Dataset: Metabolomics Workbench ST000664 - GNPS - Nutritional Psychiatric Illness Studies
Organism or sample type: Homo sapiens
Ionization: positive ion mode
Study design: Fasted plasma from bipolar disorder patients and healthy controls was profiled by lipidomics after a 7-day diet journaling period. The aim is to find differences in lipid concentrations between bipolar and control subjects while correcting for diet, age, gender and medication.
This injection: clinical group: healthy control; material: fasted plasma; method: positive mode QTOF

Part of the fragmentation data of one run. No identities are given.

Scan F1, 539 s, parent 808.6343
184.0728:88 432.3509:105 748.6085:999 749.5103:56

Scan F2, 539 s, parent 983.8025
289.2943:50 427.3537:60 429.3757:383 429.4174:44 445.3682:999 503.4236:93 638.4912:40 789.6080:88 930.7246:49 966.6793:58 966.7191:128 983.8079:990

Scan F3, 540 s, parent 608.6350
268.2976:265 286.3082:25 309.2866:11 340.3566:88 590.6221:233 591.5854:16 608.6288:999

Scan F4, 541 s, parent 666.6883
59.0623:126 273.2570:18 278.2885:26 279.2857:18 298.2682:19 298.3060:30 311.2965:23 369.3507:300 606.9960:32 608.6215:24 630.6172:22 631.5468:25 648.6085:25 648.6361:38 648.6602:89 648.6877:50 649.5524:59 666.6808:999

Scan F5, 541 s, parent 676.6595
262.2569:48 264.2660:264 290.2845:72 292.2975:81 640.6328:116 658.6469:999 676.6550:527

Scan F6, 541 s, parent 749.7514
264.2684:222 614.6287:88 632.6305:999 650.6425:279 749.7445:190

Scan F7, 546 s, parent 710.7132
59.0628:119 341.2075:10 623.6542:6 634.6486:15 634.6772:6 647.6368:8 647.6699:7 652.6578:34 708.4238:7 710.7126:999

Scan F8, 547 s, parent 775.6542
59.0635:81 184.0717:30 221.0852:20 432.3572:14 445.2054:79 463.2376:23 581.3667:16 658.6597:34 676.6664:22 715.4554:348 757.5842:15 766.9584:14 773.1776:25 775.6536:999

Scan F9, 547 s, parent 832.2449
147.0674:12 184.0739:27 207.0341:15 221.0840:50 267.0000:25 281.0540:71 341.0199:37 355.0693:246 415.0265:26 429.0936:36 503.1155:17 577.1217:12 649.5050:17 649.5246:11 772.6368:13 773.5137:11 815.2048:18 832.2389:999

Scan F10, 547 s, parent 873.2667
59.0628:53 116.9713:14 184.0701:61 195.0343:177 237.0792:9 575.5043:28 576.4831:15 599.5005:31 600.5010:16 760.2406:13 786.5917:13 815.6378:21 815.6796:9 815.7004:24 855.7328:32 856.6931:22 870.9355:11 873.2668:999

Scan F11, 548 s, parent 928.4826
59.0622:22 577.5098:9 601.5257:6 629.4735:11 655.4724:9 686.6758:7 843.4093:9 843.4393:14 868.5964:8 869.6161:8 869.6641:7 870.4114:19 870.4452:29 871.4291:11 893.6367:7 893.7829:11 901.4728:124 928.4772:999

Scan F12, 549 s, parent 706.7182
59.0627:119 184.0706:52 339.2979:38 368.3630:48 369.3516:226 370.3698:36 384.3271:97 385.3405:41 407.3513:155 629.5239:42 647.5271:42 671.5599:32 671.5888:199 671.6227:102 688.6458:54 689.5948:60 689.7023:38 706.7208:999

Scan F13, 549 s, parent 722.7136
59.0628:126 161.1366:7 264.2724:8 369.3507:109 423.3430:10 425.3645:44 449.3633:62 451.3899:9 505.4258:7 522.5161:11 575.5015:92 607.5743:12 623.6589:13 646.6522:45 704.6783:11 704.7000:16 705.5056:23 722.7114:999

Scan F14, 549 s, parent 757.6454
59.0624:29 184.0737:69 185.0798:10 195.0399:15 337.2787:13 409.3301:29 429.3716:30 551.4943:68 578.5227:35 601.5330:53 675.6335:94 675.6653:69 699.5401:29 722.6011:72 722.6241:102 740.5770:30 757.6376:999

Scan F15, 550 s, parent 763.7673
59.0623:41 184.0731:41 264.2688:154 628.6369:76 646.6441:999 664.6597:274 763.7635:159

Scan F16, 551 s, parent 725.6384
59.0621:145 195.0332:14 371.3623:6 531.2871:7 542.4724:11 542.4948:8 646.6496:8 666.4769:21 723.2863:17 725.6364:999

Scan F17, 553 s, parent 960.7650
195.0389:137 599.5048:237 601.5206:999 615.4965:474 623.5082:129 661.4687:224 661.4965:253 663.4910:233 766.5777:175 766.6075:199 766.6425:133 878.6845:97 925.7275:174 925.7773:202 925.8126:181 943.7357:995 943.7686:280 957.6967:102

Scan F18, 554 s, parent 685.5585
243.2149:74 317.2134:242 369.3544:999 370.3546:110 383.3054:124 383.3251:103 384.3089:127 384.3311:90 411.3458:842 412.3481:909 439.3711:147 440.3766:347 468.4191:374 496.4323:100 524.4589:172 551.5067:383 552.5021:888 580.5469:361

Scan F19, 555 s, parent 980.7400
603.5059:125 603.5427:165 663.5042:190 669.4808:997 669.5065:257 671.4886:343 671.5240:227 681.6103:181 786.5757:142 786.6039:999 920.6063:224 927.7416:197 945.6888:142 945.7488:312 945.7784:113 963.6717:515 963.7077:407 963.7673:196

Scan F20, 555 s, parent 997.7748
59.0626:23 429.3731:277 430.3787:86 445.3664:113 488.4374:21 504.4470:14 803.6410:15 937.5628:13 937.5906:31 997.7703:999

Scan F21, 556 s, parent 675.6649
360.3512:453 638.5798:51 640.6251:999 641.6935:83 642.0679:80 642.2856:163 642.4820:119 642.6719:90 658.6379:65 675.6632:83

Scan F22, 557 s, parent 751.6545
59.0620:353 692.5085:290 734.5270:299 751.6547:999

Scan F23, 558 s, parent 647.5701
149.1292:10 279.2341:80 291.1138:18 331.2589:20 359.2969:40 369.3570:175 371.2988:38 371.3690:17 395.3675:11 439.3549:15 441.2919:20 441.3802:13 453.3888:11 463.4302:18 535.4556:26 553.4961:11 629.6177:15 647.5704:999

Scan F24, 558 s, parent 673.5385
358.3390:143 370.3581:63 371.3589:48 638.6127:999

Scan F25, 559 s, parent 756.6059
337.2428:263 355.2527:52 397.2916:22 696.5869:418 756.6087:999

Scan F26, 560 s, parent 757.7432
83.0877:23 100.1133:394 337.2419:75 338.2455:65 696.5795:16 697.5876:260 757.7437:999

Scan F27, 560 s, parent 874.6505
217.0185:510 680.6229:999 874.6552:989

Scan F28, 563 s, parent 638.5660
268.3011:240 269.3031:360 270.3060:150 279.1129:41 286.3095:46 287.3139:72 335.1765:43 339.2917:175 368.3903:55 369.3911:119 370.3926:95 453.1260:58 509.1829:200 565.2465:159 603.5330:321 620.6611:999 621.3094:895 621.5505:40

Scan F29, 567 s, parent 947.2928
59.0631:38 100.1107:10 253.0936:6 503.3867:10 597.4812:7 636.5146:44 862.6592:9 887.0012:13 887.5266:30 887.5961:18 930.7178:9 944.2410:14 947.2839:999

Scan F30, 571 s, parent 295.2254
116.9688:578 134.9790:68 195.0365:971 237.0841:999 277.2149:45

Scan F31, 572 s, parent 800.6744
217.0173:40 264.2706:84 411.0449:27 412.0512:40 479.4132:41 481.4225:77 502.4944:43 505.4253:37 518.4852:25 520.5147:61 543.4379:27 545.4569:150 557.4541:29 575.5177:23 782.7379:186 783.6398:26 783.6731:42 800.6717:999

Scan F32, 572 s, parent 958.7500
599.4933:13 613.4807:59 623.5034:99 647.5005:317 649.5211:173 919.6578:13 919.6930:14 923.7088:14 941.7241:98 958.7511:999

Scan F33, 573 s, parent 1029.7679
59.0627:43 195.0379:62 835.5857:27 835.6049:18 835.6440:24 871.7170:18 944.6809:32 947.7205:60 969.5703:19 969.5835:32 969.6428:13 969.6912:64 969.7219:13 971.6699:39 971.7261:29 985.6834:65 1012.7703:26 1029.7584:999

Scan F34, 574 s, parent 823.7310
59.0615:36 184.0716:62 524.4584:29 538.4475:29 543.4928:58 550.4963:107 550.5236:29 567.4791:49 622.5005:41 627.0884:31 640.6053:168 763.5348:98 763.6182:46 764.5963:161 806.6929:47 806.7089:59 820.6558:107 823.7371:999

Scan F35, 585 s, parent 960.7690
601.5173:30 615.4977:62 647.4979:33 649.5172:541 943.7346:132 960.7676:999

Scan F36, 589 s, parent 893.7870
285.2221:73 311.2578:82 337.2741:72 547.4730:181 548.4760:279 571.4720:69 572.4771:122 573.4893:615 574.4922:999 595.4719:143 596.4772:271 597.4865:67 598.4932:139 620.4767:75 621.4877:176 622.4929:370 858.7076:59 876.7168:534

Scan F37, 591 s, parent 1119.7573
116.9687:42 195.0357:874 924.7109:77 925.7183:360 1119.7498:999

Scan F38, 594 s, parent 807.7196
59.0631:71 184.0734:90 493.4280:46 495.4450:104 519.4396:99 521.4545:36 536.4740:19 547.4729:101 549.4955:29 550.4849:33 551.5012:36 552.4884:43 575.5037:102 577.5157:28 603.5265:20 772.6935:19 789.7816:24 807.7120:999

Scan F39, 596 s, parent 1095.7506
116.9675:47 195.0361:981 901.7081:104 974.7175:106 1095.7495:999

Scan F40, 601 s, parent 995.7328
195.0350:52 339.2896:45 647.5018:73 648.5064:133 649.5186:586 650.5216:999 695.4992:52 696.5057:128 978.7615:217

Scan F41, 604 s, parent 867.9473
293.2278:57 313.2816:70 521.4574:97 522.4533:88 523.4730:999 533.4528:76 547.4803:60 549.4760:89 552.5154:82 564.8050:67 595.4658:186 596.4654:63 597.4872:90 611.8692:141 623.5049:253 809.5946:63 810.5847:73 851.7135:83

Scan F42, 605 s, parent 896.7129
261.2216:57 263.2372:88 337.2743:78 549.4869:96 550.4907:233 551.4935:196 575.5007:61 576.5062:125 577.5096:121 597.4860:475 599.5001:999 601.5160:482 622.4916:61 623.4954:81 625.5136:68 861.7306:136 879.7378:865 893.8914:75

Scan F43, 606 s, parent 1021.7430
116.9663:42 195.0351:999 673.5304:50 674.5170:48 675.5319:251 676.5366:766 696.5063:51 700.5273:58 1004.7903:162

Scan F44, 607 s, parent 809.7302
59.0630:103 184.0723:65 185.0778:19 510.4526:42 512.4449:17 526.4852:17 535.4767:22 536.4704:30 538.4647:17 550.5152:15 551.5046:46 552.4732:22 552.5123:26 578.5134:22 579.5271:29 750.5284:18 792.6137:16 809.7262:999

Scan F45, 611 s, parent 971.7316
195.0366:66 311.2362:56 339.2897:89 341.3055:71 601.5138:75 623.5023:169 624.5066:289 625.5176:614 626.5223:999 647.5013:74 649.5170:231 650.5195:369 651.5320:176 652.5358:314 670.4966:101 672.5046:122 698.5230:93 954.7596:431

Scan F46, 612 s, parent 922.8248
295.2430:73 313.2580:233 337.2748:110 339.2900:76 573.4882:89 575.5011:953 576.5071:234 577.5104:231 599.5025:211 601.5168:666 623.5024:478 625.5162:884 627.5321:108 649.5166:854 651.5336:263 887.7449:123 905.7555:999 919.8215:81

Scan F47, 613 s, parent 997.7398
195.0356:679 311.2364:51 339.2899:67 340.2945:46 649.5146:422 650.5226:775 651.5358:553 652.5345:999 678.5458:46 697.5184:89 698.5222:172 980.7769:322 994.5889:44

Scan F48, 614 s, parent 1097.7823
195.0362:456 851.7189:46 902.7068:93 902.7435:104 903.7286:999 1097.7712:740

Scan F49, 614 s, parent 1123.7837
116.9676:47 195.0359:982 877.7274:43 929.7455:403 1024.7462:53 1123.7830:999

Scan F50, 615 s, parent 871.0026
267.2105:45 285.2206:97 313.2738:122 523.4709:113 549.4873:145 551.5038:999 571.4714:45 573.4855:116 575.5046:60 597.4873:524 599.5009:107 603.5342:70 853.7249:273

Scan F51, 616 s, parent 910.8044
264.2686:136 563.5013:184 564.5072:122 565.5142:123 575.5073:56 587.4988:88 589.5165:130 599.5021:61 611.5031:163 612.6050:173 613.5181:229 615.5268:56 623.5002:62 625.5197:173 637.5198:100 651.5311:109 892.8461:999 893.7576:434

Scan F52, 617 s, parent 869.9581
523.4793:407 524.4619:563 524.4858:559 550.4706:513 551.5016:642 570.5005:848 572.4990:392 572.5709:491 573.4765:982 596.4892:534 597.4747:334 598.4720:334 599.4880:703 623.5009:273 811.6653:462 852.7278:929 855.7292:999 855.7729:360

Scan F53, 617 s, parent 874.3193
263.2377:44 573.4868:137 574.4910:320 575.5004:607 576.5046:999 577.5098:511 578.5212:230 579.5251:98 599.5020:335 600.5055:789 601.5109:424 602.5215:220 603.5248:115 856.7457:286 857.7485:303

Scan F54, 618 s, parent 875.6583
574.4907:165 575.4976:392 576.5049:746 577.5106:999 578.5137:799 579.5250:192 580.5271:152 599.5003:84 600.5063:357 601.5103:698 602.5146:647 603.5240:176 604.5295:133 840.7395:86 857.7484:45 858.7533:669 872.9709:41

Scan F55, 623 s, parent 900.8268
552.5038:116 576.5050:243 577.5137:515 578.5213:899 579.5245:865 599.4992:278 600.5059:588 601.5107:778 602.5212:418 603.5261:577 604.5367:307 605.5402:322 625.5156:128 626.5214:451 627.5251:571 865.7525:140 883.7641:999 897.8986:102

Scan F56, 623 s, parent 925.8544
313.2597:111 575.5021:177 576.5064:283 577.5176:364 578.5211:619 579.5247:200 580.5270:131 601.5184:167 602.5219:291 604.5374:174 625.5168:391 626.5212:702 627.5348:199 628.5369:409 651.5324:340 652.5365:687 890.7643:117 908.7747:999

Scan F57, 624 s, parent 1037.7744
116.9676:35 195.0362:450 853.7208:24 855.7245:23 879.6962:22 879.7458:175 903.7543:19 930.7475:18 954.7397:20 955.7104:23 955.7617:262 979.7398:37 979.7859:19 1037.7612:999

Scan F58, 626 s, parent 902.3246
579.5193:60 580.5270:57 601.5148:431 602.5220:999 603.5290:557 604.5352:482 605.5426:179 884.7739:100 885.7792:98 902.3253:77

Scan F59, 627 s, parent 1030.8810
100.1135:54 116.1081:12 130.1177:16 196.0446:12 360.1400:32 649.5062:29 705.4800:23 839.5267:25 848.7670:41 880.7223:34 881.7341:25 935.5314:26 935.5671:123 953.5642:79 965.5846:53 1013.6256:36 1013.8436:27 1030.8734:999

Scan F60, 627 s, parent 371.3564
116.9686:188 134.9766:26 135.1145:31 136.1205:25 147.1154:27 148.1200:36 161.1313:27 162.1366:34 163.1390:36 176.1535:35 184.8563:33 195.0358:458 268.9512:76 289.2816:31 310.9919:38 329.0098:91 353.0600:25 371.3582:999

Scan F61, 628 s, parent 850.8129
549.4837:116 550.4897:289 551.4969:447 552.5052:461 553.5093:480 575.5012:244 576.5056:802 577.5097:999 578.5213:208 579.5240:230 604.5344:60 605.5375:112 833.7496:42

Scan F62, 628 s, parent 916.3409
610.8723:205 611.8766:999 612.8825:951 613.8901:580 614.8958:92 913.3936:42 916.3340:909

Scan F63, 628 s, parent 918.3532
611.9062:65 612.8834:356 613.8879:999 614.8967:343 615.5154:82 615.8939:81 915.4058:43 918.3449:567

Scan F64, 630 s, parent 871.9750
572.4655:165 572.5734:999 573.4630:133 573.4962:294 574.4863:565 574.5832:564 575.5013:649 576.5127:311 597.4803:152 598.4839:200 598.6094:208 599.5001:388 601.5056:129 601.5310:153 841.7171:133 854.7202:443 854.7852:149 854.8305:297

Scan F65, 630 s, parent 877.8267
575.5017:134 576.5078:487 577.5118:900 578.5173:999 579.5272:795 580.5289:599 601.5176:94 602.5229:441 603.5261:889 604.5305:826 605.5396:99 606.5415:87 842.7644:45 860.7704:274 874.9765:53

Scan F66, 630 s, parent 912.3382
591.5345:238 606.8460:74 607.8541:859 608.8609:999 609.8681:909 610.8718:657 611.8785:490 612.8846:302 613.5189:65 613.8905:126 625.5159:68 894.8629:179 895.7711:77

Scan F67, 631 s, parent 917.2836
611.8796:227 612.8836:999 613.8902:757 614.8972:137

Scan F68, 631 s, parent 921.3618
612.8856:91 613.8891:212 614.8951:632 615.8998:999 616.9019:882

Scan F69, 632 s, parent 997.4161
83.0935:13 88.0745:13 100.1133:71 114.0889:12 369.3513:9 578.5153:5 604.5252:5 604.5703:5 652.5250:35 879.7250:12 938.8422:13 953.6876:10 956.7692:117 980.7708:7 997.4131:999

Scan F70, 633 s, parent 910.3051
563.4940:30 565.5155:16 577.5219:19 601.5309:15 605.5460:21 605.8419:91 606.8519:162 607.8494:135 608.8541:101 609.8571:83 610.8727:82 611.8742:45 612.8782:30 623.4985:41 625.5018:31 649.5170:22 905.7508:344 910.3004:999

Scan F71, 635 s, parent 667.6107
369.3529:234 370.3563:748 371.3583:999 372.3634:389 667.6123:425

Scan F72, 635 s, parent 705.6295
59.0631:999 184.0715:125 184.0841:68 185.0754:68 195.0370:164 369.3547:129 370.3541:258 384.3727:230 511.3073:189 688.6937:44

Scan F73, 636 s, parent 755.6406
59.0626:305 59.0764:70 369.3756:210 510.4572:27 695.5608:289 695.6017:32 696.5590:285 696.5898:145 755.6346:999

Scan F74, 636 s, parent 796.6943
83.0850:45 100.1121:139 184.0726:272 239.2393:51 495.4507:165 496.4543:119 509.4612:130 509.4920:83 522.4781:56 523.4789:999 537.4825:798 551.5072:546 579.5499:59 613.6060:41 761.7372:159
